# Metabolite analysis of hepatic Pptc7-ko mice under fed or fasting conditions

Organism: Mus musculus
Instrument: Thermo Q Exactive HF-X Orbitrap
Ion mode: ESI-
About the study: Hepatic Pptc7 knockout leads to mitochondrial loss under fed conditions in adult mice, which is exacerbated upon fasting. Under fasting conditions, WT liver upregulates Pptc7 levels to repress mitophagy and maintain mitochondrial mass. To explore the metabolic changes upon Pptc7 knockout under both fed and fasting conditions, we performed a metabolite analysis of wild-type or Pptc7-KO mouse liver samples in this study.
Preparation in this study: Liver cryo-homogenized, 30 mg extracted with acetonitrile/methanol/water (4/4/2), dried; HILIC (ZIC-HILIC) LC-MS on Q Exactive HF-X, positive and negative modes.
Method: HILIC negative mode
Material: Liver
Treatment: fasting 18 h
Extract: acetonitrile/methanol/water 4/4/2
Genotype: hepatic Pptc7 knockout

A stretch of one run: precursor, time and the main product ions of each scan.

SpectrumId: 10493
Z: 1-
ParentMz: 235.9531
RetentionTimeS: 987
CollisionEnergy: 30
moz: [61.9873, 217.9095]
i: [100, 4]

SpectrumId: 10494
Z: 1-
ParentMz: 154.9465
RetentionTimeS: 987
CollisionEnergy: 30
moz: [58.9834, 59.0127, 136.9359, 154.9465]
i: [1, 100, 3, 22]

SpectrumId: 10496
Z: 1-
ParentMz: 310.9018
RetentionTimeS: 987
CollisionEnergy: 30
moz: [232.9241, 274.8808, 292.8913]
i: [2, 100, 55]

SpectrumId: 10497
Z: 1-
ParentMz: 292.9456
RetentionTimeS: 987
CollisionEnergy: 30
moz: [232.9243, 274.8807]
i: [19, 100]

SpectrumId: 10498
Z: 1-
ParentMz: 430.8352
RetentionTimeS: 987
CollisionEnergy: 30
moz: [412.8247]
i: [100]

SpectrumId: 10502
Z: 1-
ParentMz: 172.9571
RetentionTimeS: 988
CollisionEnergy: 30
moz: [76.9688, 136.9357, 154.8218, 154.9465, 172.9571]
i: [1, 1, 1, 100, 13]

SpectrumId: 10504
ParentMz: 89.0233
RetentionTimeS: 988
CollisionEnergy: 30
moz: [50.9253, 60.0726, 60.9920, 71.0127, 87.0077, 89.0234]
i: [1, 1, 2, 3, 2, 100]

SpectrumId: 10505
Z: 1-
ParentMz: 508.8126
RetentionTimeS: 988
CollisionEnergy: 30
moz: [91.9081, 229.7829, 239.1289, 412.8240, 472.7895, 490.8018, 508.8125]
i: [1, 1, 1, 6, 1, 41, 100]

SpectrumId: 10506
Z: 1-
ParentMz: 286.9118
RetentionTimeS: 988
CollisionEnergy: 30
moz: [214.9139, 232.9243]
i: [1, 100]

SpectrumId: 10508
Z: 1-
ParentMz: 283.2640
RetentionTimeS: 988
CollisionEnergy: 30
moz: [201.0248, 283.2640]
i: [1, 100]

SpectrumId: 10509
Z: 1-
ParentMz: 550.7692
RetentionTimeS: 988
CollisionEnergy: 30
moz: [52.9218, 85.0989, 205.9275, 274.8806, 508.8117, 510.2211, 532.7582, 550.7692]
i: [1, 1, 1, 10, 3, 1, 47, 100]

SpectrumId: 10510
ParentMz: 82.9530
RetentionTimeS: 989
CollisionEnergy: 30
moz: [66.9581, 82.9531]
i: [4, 100]
